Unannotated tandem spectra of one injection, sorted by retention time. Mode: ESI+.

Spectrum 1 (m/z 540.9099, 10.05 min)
119.0804  135; 120.0856  152; 130.9846  150; 131.0871  130; 132.0871  117; 138.1313  160; 145.0986  110; 159.1225  132; 174.9549  110; 190.1635  120; 198.1301  117; 200.9498  999; 201.9469  105; 202.9528  217; 215.1663  117; 226.1662  117; 226.9476  230; 243.9459  110; 266.9604  110; 266.9864  122; 268.9248  112; 300.3098  125; 316.2215  107; 350.1517  107; 480.5410  150; 521.4030  105; 537.5936  145; 538.2963  110

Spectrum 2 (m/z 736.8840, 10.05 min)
153.1543  132; 158.9618  377; 226.9491  999; 227.9536  178; 228.9613  221; 242.9180  144; 294.9389  172; 336.9462  159; 362.9140  264; 363.9299  135; 383.2389  156; 393.3410  172; 430.9113  340; 449.8704  175; 464.9420  135; 480.5628  135; 497.3291  138; 498.8942  257; 531.8596  138; 566.8955  147; 599.8572  147; 640.8253  190; 667.5185  159; 672.6318  230; 677.5298  129; 733.6676  135; 734.4634  257; 734.6625  165

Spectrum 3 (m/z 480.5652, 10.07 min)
113.1344  487; 129.9824  807; 133.0842  768; 158.9622  269; 187.0780  230; 201.2014  999; 228.9528  384; 230.0684  768; 254.8839  883; 256.2916  743; 284.3226  538; 335.2213  525; 383.1541  500; 409.8488  230; 419.3353  538; 423.3592  474; 436.2777  717; 440.7119  666; 459.1805  474; 460.5377  461; 472.4660  474; 474.2673  435; 477.0018  461; 478.3284  576

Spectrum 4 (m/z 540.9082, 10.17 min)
119.0962  192; 130.9924  122; 133.0183  122; 133.9794  124; 135.0019  119; 158.9687  305; 169.0988  138; 177.1717  157; 199.9847  132; 200.1451  119; 200.9528  999; 201.9540  178; 213.1611  119; 215.9831  138; 217.1077  140; 226.9496  343; 241.1920  135; 268.9626  143; 282.3214  154; 285.2913  122; 336.9290  181; 412.7690  135; 427.2080  119; 497.2793  119; 508.3108  154; 538.6267  138; 539.2761  151; 539.3732  157

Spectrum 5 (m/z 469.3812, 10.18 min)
129.9862  409; 158.9753  147; 177.0896  140; 197.9718  168; 200.9512  147; 202.0558  162; 226.9587  199; 265.9552  116; 270.3222  140; 283.0301  107; 319.2036  61; 330.1661  119; 340.2813  137; 344.3502  186; 382.2021  144; 402.0516  73; 402.2312  113; 412.6841  95; 424.2749  116; 460.0318  73; 464.0959  89; 466.0144  79; 466.5343  999; 467.1046  174; 467.4204  119; 467.5408  608; 469.3777  177

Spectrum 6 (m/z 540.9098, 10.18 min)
123.1105  101; 129.9876  234; 130.9924  109; 145.0995  101; 158.9570  131; 179.0869  116; 195.1203  96; 197.1243  114; 197.9746  219; 198.1371  138; 200.9523  999; 202.9593  111; 226.9545  107; 236.1283  94; 238.9225  109; 243.9415  138; 247.9553  107; 252.8777  135; 266.9688  96; 291.1195  160; 310.9443  125; 336.9215  151; 470.3768  151; 497.3193  116; 536.5943  114; 537.6101  96; 538.5778  286; 539.2762  120

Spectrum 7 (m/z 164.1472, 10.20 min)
94.0652  98; 95.0813  136; 106.0641  96; 106.9000  78; 107.0688  44; 108.0823  124; 115.0541  106; 118.0664  102; 119.0720  113; 120.0621  65; 120.0799  451; 121.0863  89; 122.0635  76; 122.0899  76; 131.0740  80; 132.0807  82; 134.0944  688; 135.1033  999; 135.8561  31; 136.1118  220; 137.1163  109; 137.1419  93; 147.0836  69; 148.1103  269; 149.1186  271; 162.1069  73; 162.1626  82

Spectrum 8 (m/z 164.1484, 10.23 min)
107.0703  61; 118.0659  89; 120.0794  224; 121.0842  89; 123.0941  56; 130.0705  110; 131.0688  61; 132.0778  71; 133.0815  77; 134.0948  578; 135.1031  999; 135.1350  77; 136.1070  90; 147.0996  86; 148.1098  200; 149.1211  152; 150.1178  140

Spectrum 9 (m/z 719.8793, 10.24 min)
150.1251  233; 158.9686  288; 174.9513  319; 200.9463  240; 226.9524  999; 227.9414  172; 243.9422  398; 255.1373  172; 288.1535  206; 294.9543  179; 310.9238  227; 315.1215  179; 333.2408  168; 336.9255  281; 362.9255  261; 378.9157  388; 379.9263  209; 385.2598  172; 398.8265  199; 401.9207  182; 489.8826  189; 515.0055  203; 524.8119  203; 581.3187  213; 600.9393  185; 608.8541  189; 653.4818  185; 717.8115  185

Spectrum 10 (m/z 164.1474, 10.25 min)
79.0859  65; 104.0527  76; 107.0583  42; 107.0754  90; 119.0566  70; 120.0832  204; 121.0887  92; 122.0765  80; 123.0945  80; 131.0806  70; 134.0966  967; 135.1028  999; 135.1272  85; 136.1039  83; 137.0834  76; 137.1161  73; 146.0762  73; 146.0972  97; 147.0978  75; 148.0770  54; 148.1106  325; 149.1173  233

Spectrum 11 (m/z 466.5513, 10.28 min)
129.9871  999; 158.9616  831; 195.1762  267; 198.9562  298; 226.9440  267; 294.9526  316; 329.1837  230; 333.0914  211; 344.1217  323; 399.1284  316; 405.2229  292; 407.2451  285; 423.3618  292

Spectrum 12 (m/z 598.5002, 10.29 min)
158.9639  277; 200.9531  257; 212.1108  171; 216.9204  224; 226.9523  999; 227.9495  165; 294.9424  313; 329.2451  168; 339.3463  122; 352.9160  129; 361.0797  218; 362.9362  152; 387.2892  132; 394.8893  178; 412.3532  132; 420.8942  125; 431.9264  139; 444.2732  132; 455.3488  162; 500.3827  201; 536.5628  168; 558.5505  320; 558.6135  155; 559.5492  185; 563.3745  142; 596.2704  168; 596.4988  132; 598.5025  379

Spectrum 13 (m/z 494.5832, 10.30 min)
158.9646  544; 187.0345  936; 216.9230  294; 226.9543  508; 227.9490  589; 242.2844  722; 267.9258  366; 282.3341  339; 288.9165  259; 308.7933  374; 317.3290  276; 319.1539  410; 337.8260  285; 357.1418  330; 382.1788  473; 388.1627  285; 391.2980  383; 433.9758  678; 453.3206  339; 454.3297  419; 454.3636  330; 461.3262  339; 461.8008  812; 476.4045  339; 490.5961  294; 491.5532  268; 491.8179  374; 492.5498  999

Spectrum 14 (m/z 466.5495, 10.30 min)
125.9443  455; 129.9876  999; 145.0612  374; 158.9670  605; 159.9733  347; 171.0142  462; 197.9775  360; 215.0978  428; 226.9528  605; 242.2918  360; 265.0213  333; 265.9618  272; 291.8875  279; 293.1503  217; 296.3314  272; 329.1761  313; 353.3756  116; 407.2602  374; 407.9755  211; 449.2322  347; 463.9546  204; 464.5464  265

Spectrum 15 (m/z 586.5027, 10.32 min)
115.0542  301; 143.1019  371; 158.9641  999; 200.9484  484; 205.1593  258; 226.9500  735; 228.9835  264; 237.1073  352; 243.9365  320; 244.9366  490; 254.8717  320; 264.9591  301; 265.9632  295; 270.9796  333; 303.3782  364; 315.2293  270; 316.2018  308; 317.9169  276; 326.2713  339; 336.9233  647; 352.2682  295; 385.1734  396; 385.3089  320; 448.3962  258; 453.1584  308; 479.7191  295; 520.4016  264; 583.2429  327

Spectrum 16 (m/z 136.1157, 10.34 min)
74.0745  44; 95.0677  45; 103.0524  44; 106.0658  273; 107.0705  67; 108.0791  52; 109.0070  21; 116.0580  74; 117.0544  62; 118.0630  56; 119.0747  92; 120.0794  503; 120.0996  54; 121.0880  999; 122.0914  197; 123.0417  50; 123.0991  75; 124.0836  43; 134.0941  208

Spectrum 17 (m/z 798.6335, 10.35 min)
136.1113  488; 137.1092  455; 150.1258  544; 158.9599  522; 184.0697  477; 185.9910  500; 226.9494  999; 227.9574  699; 243.9655  466; 264.1301  477; 265.1921  688; 278.8693  488; 388.9498  533; 397.0417  455; 420.2859  688; 423.3106  455; 447.8902  632; 460.9441  555; 495.3180  522; 495.3607  655; 502.8943  644; 527.8963  588; 583.8803  566; 660.5807  555; 707.7579  455; 715.4719  599; 729.6861  544; 796.6518  621

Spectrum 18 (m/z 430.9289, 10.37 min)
90.9921  77; 123.1180  82; 149.0958  87; 157.0948  79; 158.9609  999; 159.9719  89; 161.0987  103; 165.0896  190; 167.1384  86; 177.0956  91; 177.1239  106; 184.8866  75; 190.9935  116; 191.1088  152; 191.1383  108; 205.1177  171; 209.1102  87; 219.1364  104; 220.1451  91; 226.9518  257; 231.0340  87; 233.1502  92; 245.2274  94; 261.1801  77; 411.2658  111; 429.2875  135; 429.3170  77; 429.3687  115

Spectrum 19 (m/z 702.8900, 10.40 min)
90.9786  36; 150.1268  52; 158.9624  247; 176.1114  42; 226.9479  999; 227.9538  132; 228.9534  38; 294.8493  37; 294.9397  153; 295.9417  42; 296.9822  40; 362.9229  284; 363.8405  36; 363.9481  39; 388.9069  38; 427.9546  39; 430.9110  74; 430.9695  56; 431.8954  37; 431.9285  35; 434.9076  40; 440.4953  61; 488.8676  36; 498.9094  37; 499.8148  37; 634.4387  36; 696.4241  35; 700.4161  36

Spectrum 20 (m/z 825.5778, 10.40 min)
225.0827  251; 226.9445  999; 249.1883  240; 281.1846  224; 284.9012  347; 336.9241  224; 349.9189  224; 362.9287  930; 379.9554  230; 404.9184  529; 420.8812  347; 421.1555  267; 430.9053  417; 469.9866  230; 475.3650  272; 486.9158  369; 494.5670  246; 540.9112  278; 545.2921  272; 545.3359  235; 546.3077  305; 556.8665  278; 556.9886  363; 574.9609  315; 676.8660  326; 745.8962  256; 823.7153  310; 823.7552  235

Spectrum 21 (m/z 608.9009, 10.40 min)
107.0122  159; 129.9859  162; 158.9648  342; 200.9498  999; 226.9472  411; 227.9508  156; 250.9382  180; 265.9442  268; 265.9660  240; 270.9637  152; 276.9258  152; 294.9382  156; 307.2175  174; 313.0214  156; 325.1185  159; 326.8972  146; 336.9265  392; 337.9167  152; 351.2567  165; 360.8549  184; 366.9143  174; 379.2187  212; 381.2523  146; 401.2885  162; 504.9983  156; 516.8790  196; 523.4196  156; 576.8762  177

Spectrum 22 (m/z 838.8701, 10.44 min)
158.9663  149; 189.0978  84; 218.9168  76; 226.9508  490; 259.9673  79; 293.1556  79; 294.9359  114; 310.7498  69; 362.9254  999; 364.9178  91; 364.9323  74; 387.2319  70; 422.8802  69; 427.2665  80; 430.9129  822; 431.9023  141; 431.9774  84; 461.1015  76; 495.6052  71; 498.8967  349; 566.8843  164; 570.8878  69; 634.8753  126; 644.8382  86; 699.7898  81; 701.5124  71; 704.6022  157; 775.4314  70

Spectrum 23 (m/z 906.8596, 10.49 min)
175.9432  151; 200.9514  149; 226.9496  736; 227.9593  141; 228.9550  130; 276.9403  146; 362.9255  869; 375.3894  149; 427.0800  146; 430.9135  999; 431.9081  199; 432.9100  149; 494.5687  218; 498.9031  454; 500.9151  133; 506.9121  151; 524.4424  151; 548.2703  130; 566.8892  396; 612.1978  144; 624.2819  157; 625.2691  210; 634.8776  144; 635.8792  207; 636.8807  130; 702.9212  135; 903.5583  162; 904.5702  205

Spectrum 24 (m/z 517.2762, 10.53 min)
107.9677  700; 123.1147  318; 129.9895  363; 158.9623  999; 200.9520  433; 226.9477  579; 227.1561  369; 227.9547  286; 230.9270  261; 243.9419  318; 244.9460  369; 313.1586  223; 350.3844  248; 381.3185  254; 431.2799  235; 450.3117  331; 471.2092  223; 474.3552  235; 475.2616  356; 477.0117  369; 487.2574  299; 488.2185  458; 490.2203  254; 491.1549  229; 503.2476  235; 504.2214  305; 515.2457  623; 515.3511  878

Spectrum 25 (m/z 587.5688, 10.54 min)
64.0556  438; 92.9837  526; 119.0851  412; 156.0180  552; 158.9613  394; 161.0900  456; 198.9780  350; 200.9621  429; 211.1026  473; 224.1337  421; 226.9516  832; 232.8972  359; 265.9611  473; 299.1157  500; 317.2502  403; 336.9315  999; 352.8961  456; 404.9331  517; 456.3501  403; 459.2755  438; 499.3575  394; 517.8850  482; 519.2764  359; 548.4182  447; 554.3908  403; 584.3442  377; 584.4742  385; 585.5490  727

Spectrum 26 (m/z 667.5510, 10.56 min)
90.9761  364; 113.1287  277; 150.1216  306; 158.9648  653; 165.1293  312; 200.9533  999; 216.9191  242; 226.9490  895; 226.9980  248; 248.9406  248; 269.9529  312; 294.9415  612; 325.8951  248; 326.0640  289; 328.2274  277; 341.3124  300; 353.0992  283; 353.9262  335; 361.2385  271; 362.9260  699; 395.2690  242; 430.9181  473; 471.3534  300; 495.5905  254; 600.4934  554; 602.4484  248; 634.9296  358; 649.4292  277

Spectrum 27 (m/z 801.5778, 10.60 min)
158.9687  186; 226.9507  548; 265.9567  143; 281.9312  133; 294.1443  145; 294.9390  138; 362.9269  227; 378.8886  117; 379.9197  125; 393.2355  130; 401.9442  120; 430.9141  474; 432.0937  130; 447.9195  127; 452.3574  117; 498.8899  140; 515.9207  168; 566.9128  125; 586.4964  125; 605.8998  122; 667.5405  306; 667.5475  390; 668.5521  395; 670.5320  135; 736.8387  122; 770.8554  135; 799.5178  163; 801.5674  999

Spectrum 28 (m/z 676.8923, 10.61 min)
200.9514  999; 226.9500  543; 234.9811  150; 265.9640  468; 266.9573  170; 267.9695  144; 268.9478  159; 269.9933  153; 302.2135  156; 307.9911  185; 333.9506  141; 336.9305  967; 337.2794  165; 361.2779  141; 365.3597  141; 376.9618  167; 387.1498  167; 411.8742  144; 431.9241  150; 472.8949  185; 494.5636  144; 494.5935  141; 576.9107  156; 583.8582  141; 612.7235  150; 613.5120  141; 641.4936  167; 673.4882  179

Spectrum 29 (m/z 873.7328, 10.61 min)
158.9659  415; 226.9543  999; 265.9826  136; 336.9451  211; 362.9283  196; 393.9028  151; 396.2842  151; 401.9509  156; 404.9362  143; 430.9175  263; 431.9294  149; 433.1534  159; 462.8988  133; 466.8552  133; 469.9608  232; 498.8748  146; 537.9582  180; 540.9073  138; 564.5159  164; 566.9050  188; 594.2790  185; 598.8221  164; 599.1046  136; 606.4976  133; 634.8906  177; 703.8968  154; 802.5469  146; 870.5844  232

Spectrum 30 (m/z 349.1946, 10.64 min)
177.0877  999; 287.1409  619; 310.0828  659

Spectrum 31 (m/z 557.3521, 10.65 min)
137.0541  200; 158.9636  501; 159.0160  180; 180.1124  374; 200.9530  257; 209.1160  999; 210.1089  184; 210.1340  160; 215.1752  177; 216.9252  160; 225.0990  157; 226.9528  428; 230.9160  187; 265.1839  160; 286.9313  167; 293.2047  220; 305.0423  157; 309.2627  184; 322.2509  304; 344.8755  224; 416.3033  180; 445.2220  264; 445.2809  177; 495.5555  174; 519.3421  164; 554.3745  351; 554.9041  157; 555.3871  190

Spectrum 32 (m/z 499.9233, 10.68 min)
90.9742  51; 117.9588  32; 120.9276  31; 145.8221  31; 157.1690  53; 158.9622  999; 169.0963  54; 177.0341  40; 200.9457  48; 206.0502  33; 226.9509  764; 227.9403  34; 228.9553  51; 230.9277  40; 231.1001  59; 233.0418  37; 261.1348  37; 269.1717  31; 294.9361  36; 298.9065  42; 299.9086  39; 313.1418  37; 333.3490  69; 351.1830  41; 393.3006  48; 487.9724  31; 497.5757  104; 498.1809  37

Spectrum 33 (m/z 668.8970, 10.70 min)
145.0945  84; 158.9660  306; 226.9482  999; 242.0704  90; 265.9614  107; 287.1226  123; 294.9432  119; 326.9047  103; 336.9117  96; 336.9373  92; 362.9301  230; 396.8681  84; 430.9155  244; 431.9336  100; 464.8987  105; 470.3762  92; 498.8948  209; 499.4069  92; 499.9051  154; 499.9585  98; 566.9087  119; 567.8981  246; 603.4976  103; 604.5297  94; 625.4156  82; 635.8990  84; 665.5276  90; 666.7706  144

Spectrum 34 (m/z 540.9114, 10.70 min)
129.9840  140; 130.9877  123; 134.0991  171; 135.0014  151; 139.1139  154; 158.9598  224; 159.1184  165; 200.9526  999; 226.9505  300; 264.1792  154; 265.1311  160; 265.9484  106; 280.1942  143; 310.9334  143; 337.9316  137; 368.8157  140; 383.1671  109; 392.0340  123; 435.4109  129; 468.0396  112; 470.3935  109; 471.3176  115; 537.5899  123; 537.8299  101; 538.5732  123; 538.6887  171; 539.2293  193; 539.2859  151

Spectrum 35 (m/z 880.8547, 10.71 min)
158.9628  155; 169.0986  159; 226.9519  999; 242.9102  195; 265.9592  162; 294.9211  155; 316.2304  175; 362.9243  232; 401.9314  159; 404.9134  195; 449.8814  175; 480.3606  179; 540.9017  202; 566.8975  235; 606.9004  162; 606.9543  208; 607.9157  195; 608.8904  423; 609.8900  189; 610.9308  185; 611.8920  155; 679.9293  218; 696.8577  155; 699.4344  165; 705.5638  202; 741.8911  208; 815.5770  152; 830.5648  172

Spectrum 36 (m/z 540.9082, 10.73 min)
106.9496  169; 129.9848  283; 133.0663  151; 133.1008  163; 158.9609  347; 159.9680  178; 173.0788  135; 176.1584  169; 180.2310  141; 200.9525  999; 226.9510  160; 227.1803  163; 228.1683  135; 265.9627  181; 266.9782  151; 283.2206  154; 283.2742  163; 286.3171  145; 339.0374  145; 378.9153  166; 381.1634  141; 398.1776  172; 404.9214  163; 417.2892  197; 417.3380  172; 500.3546  151; 538.5640  148; 538.6040  172

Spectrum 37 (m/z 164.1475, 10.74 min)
73.0269  119; 94.0675  113; 106.0700  115; 108.0785  122; 118.0647  88; 119.0571  105; 120.0826  452; 121.0896  82; 122.0947  96; 130.0579  57; 132.0743  86; 133.0849  94; 134.0950  999; 135.1043  938; 135.1277  115; 135.9958  33; 136.1057  159; 147.0840  113; 147.1058  94; 148.0656  82; 148.1105  256; 149.1190  299; 150.1212  86

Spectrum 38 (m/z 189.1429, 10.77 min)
120.9628  88; 134.0961  999; 135.1016  110; 145.0878  112; 149.1181  476; 150.1217  233; 158.0937  80; 172.1067  129; 173.1081  106; 174.1131  100; 176.1431  133

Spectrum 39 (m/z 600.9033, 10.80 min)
158.9640  470; 196.1309  128; 200.9514  135; 226.9494  999; 227.9193  154; 265.9878  133; 294.9352  167; 313.1771  133; 314.2769  133; 316.2204  117; 326.8801  133; 329.9711  138; 336.9196  390; 362.9338  215; 396.9204  128; 430.9144  300; 431.9137  271; 434.8969  122; 447.3952  125; 497.3063  159; 498.8916  125; 500.9078  175; 502.9053  130; 534.3841  114; 558.5614  120; 559.4648  128; 566.9009  255; 599.3766  120

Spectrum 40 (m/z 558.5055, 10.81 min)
135.0015  152; 158.9619  271; 173.1335  250; 198.9582  163; 200.9450  201; 208.1374  255; 216.9255  999; 218.9173  234; 226.9513  727; 227.9426  239; 230.9300  174; 254.0652  87; 268.9292  185; 270.9795  456; 276.9438  266; 289.1863  201; 298.9186  217; 311.1470  223; 351.2303  282; 366.1483  223; 366.9028  646; 388.7813  223; 389.2444  87; 466.5202  212; 487.3512  326; 541.4537  244; 552.7001  212; 555.3655  228

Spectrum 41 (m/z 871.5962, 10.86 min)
158.9598  275; 173.0773  130; 226.9460  440; 257.0701  130; 259.9018  121; 289.0997  121; 326.8766  126; 336.9248  147; 362.6998  123; 362.9255  403; 378.9021  116; 420.8792  140; 430.9070  272; 498.8883  172; 566.0687  126; 566.8870  198; 593.2712  484; 594.2756  226; 595.3005  168; 596.2928  186; 624.8330  126; 801.5514  999; 802.5403  708; 803.5476  147; 823.4987  147; 868.6240  121; 869.5820  265; 869.7706  151

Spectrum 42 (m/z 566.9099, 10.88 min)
90.9821  35; 129.9857  21; 130.9661  22; 152.1139  24; 156.9454  29; 158.9619  313; 158.9948  24; 159.1070  27; 159.9612  32; 175.9562  29; 199.1506  29; 226.9486  999; 227.9543  42; 228.9474  24; 281.3023  28; 285.2314  37; 291.1880  30; 294.9351  102; 297.6901  27; 302.2401  28; 310.3036  22; 362.9211  26; 363.2004  22; 364.9397  22; 368.9006  24; 397.2535  24; 475.9048  25; 535.4050  24

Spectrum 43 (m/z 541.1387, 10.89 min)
107.9678  108; 129.9863  79; 130.9911  81; 135.0006  97; 150.1273  73; 151.0700  106; 197.9699  110; 200.9494  999; 201.9549  100; 217.1115  146; 226.0370  75; 226.9512  205; 235.1270  93; 238.8987  120; 239.9673  114; 243.9422  81; 255.1178  91; 265.9619  134; 268.9503  77; 270.9810  75; 293.1918  87; 311.2924  97; 333.1495  85; 336.9235  83; 498.3365  75; 537.6224  100; 538.5659  93; 539.5946  91

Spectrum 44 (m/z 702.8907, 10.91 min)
140.9736  30; 158.9634  190; 194.1580  34; 226.9497  999; 227.9503  64; 228.9485  30; 244.1042  24; 294.9394  168; 295.9393  57; 362.9243  222; 363.9339  82; 388.9694  27; 412.8547  26; 427.9690  24; 429.3741  24; 430.9178  128; 431.9228  29; 470.3212  35; 494.5541  30; 498.8976  48; 502.8943  24; 634.3120  25; 634.8585  25; 636.4568  25; 637.5089  25; 700.5643  28; 700.6489  25; 700.6915  28

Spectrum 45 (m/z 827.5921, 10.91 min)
151.1290  188; 158.9628  155; 200.9556  155; 226.9473  999; 289.1780  155; 325.2098  151; 348.9793  202; 355.9363  192; 362.9179  242; 362.9401  279; 379.9379  192; 420.8784  178; 420.8851  400; 421.8904  195; 430.9184  424; 430.9592  182; 469.9069  151; 490.8698  188; 548.3497  192; 550.4583  172; 583.8983  155; 608.8509  229; 676.8870  357; 693.5539  168; 741.8885  161; 760.5818  175; 768.3791  178; 825.5481  259

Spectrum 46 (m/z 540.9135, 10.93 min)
129.9848  405; 133.1043  136; 135.0017  304; 137.0968  145; 145.0934  145; 158.9536  139; 174.9545  168; 183.1106  148; 197.9700  195; 200.9480  999; 215.1658  136; 226.9490  151; 243.9330  130; 266.9697  163; 310.9134  124; 313.2867  183; 336.9309  151; 338.9578  145; 369.1684  148; 403.2100  163; 403.2539  142; 472.2952  145; 502.4809  130; 510.8401  177; 534.0338  151; 538.5923  139; 539.3544  180; 539.3914  151

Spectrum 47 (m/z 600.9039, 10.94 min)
121.0972  83; 123.0851  58; 145.9793  63; 147.1165  58; 158.9626  191; 162.9406  41; 200.9409  45; 200.9607  57; 210.1104  64; 226.9500  999; 227.9513  94; 235.2980  38; 243.9392  50; 294.9416  122; 298.9277  46; 357.2401  48; 362.9307  258; 366.8852  43; 383.2381  64; 391.1762  60; 394.9760  45; 397.1862  48; 430.9082  53; 430.9380  79; 431.9136  36; 448.8611  77; 505.3625  52; 570.8426  54

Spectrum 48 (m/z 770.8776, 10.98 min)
158.9605  81; 190.2019  51; 226.9498  791; 227.9592  142; 256.9687  43; 294.9390  205; 295.9418  65; 296.9497  55; 336.9244  42; 362.9254  999; 363.9410  75; 364.9368  52; 394.8820  39; 430.9137  445; 431.9559  52; 432.9365  42; 494.5695  46; 498.9002  109; 499.9335  44; 531.4810  40; 541.2570  44; 566.8809  64; 622.7125  63; 634.8758  71; 662.5288  46; 686.8971  58; 704.6332  41; 705.5916  44

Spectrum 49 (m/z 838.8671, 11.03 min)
158.9618  145; 204.0631  69; 226.9521  955; 243.9531  90; 244.9208  73; 265.9561  60; 287.1861  83; 294.9336  218; 295.1838  58; 352.8845  56; 354.8951  55; 362.9269  860; 364.9273  73; 430.9136  999; 431.0233  68; 432.9069  70; 498.9057  420; 499.9236  97; 566.8818  204; 592.5267  58; 624.8820  64; 626.8636  66; 634.8818  58; 634.9218  57; 647.8905  68; 770.8459  64; 772.6477  57; 834.6922  65

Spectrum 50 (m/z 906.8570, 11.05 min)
151.1322  71; 158.9639  68; 226.9484  482; 227.9510  102; 227.9630  83; 242.9267  74; 268.1106  81; 294.9390  170; 362.9267  716; 363.9259  107; 430.9178  999; 432.9176  138; 447.1494  70; 472.9211  64; 498.5080  87; 498.9080  491; 499.9061  145; 551.3112  64; 566.8935  223; 567.8813  72; 631.2650  68; 634.8794  83; 634.8875  231; 635.8751  64; 702.8478  74; 718.8353  74; 823.2665  68; 880.9525  70

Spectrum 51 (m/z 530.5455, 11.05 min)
150.1234  136; 158.9631  612; 177.7863  95; 190.9225  163; 200.9539  148; 226.9515  999; 243.9409  95; 245.0673  121; 294.9377  139; 298.9124  165; 299.2118  109; 302.9864  80; 330.2592  109; 362.9222  92; 394.1799  86; 397.2204  100; 417.2113  148; 430.9448  133; 482.3815  83; 486.0953  95; 528.6513  95

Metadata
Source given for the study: Scleractinia
Acquired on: maXis
Preparation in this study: Scrapings from ARMS units extracted and analysed by LC-MS/MS on a Bruker maXis qTOF.
Sample: material: ARMS unit scrapings; setting: coral reef with pH gradient, Papua New Guinea; method: maXis qTOF LC-MS
Data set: Papua New Guinea pH gradient ARMS
Keywords: marine, coral, ARMS
Accession: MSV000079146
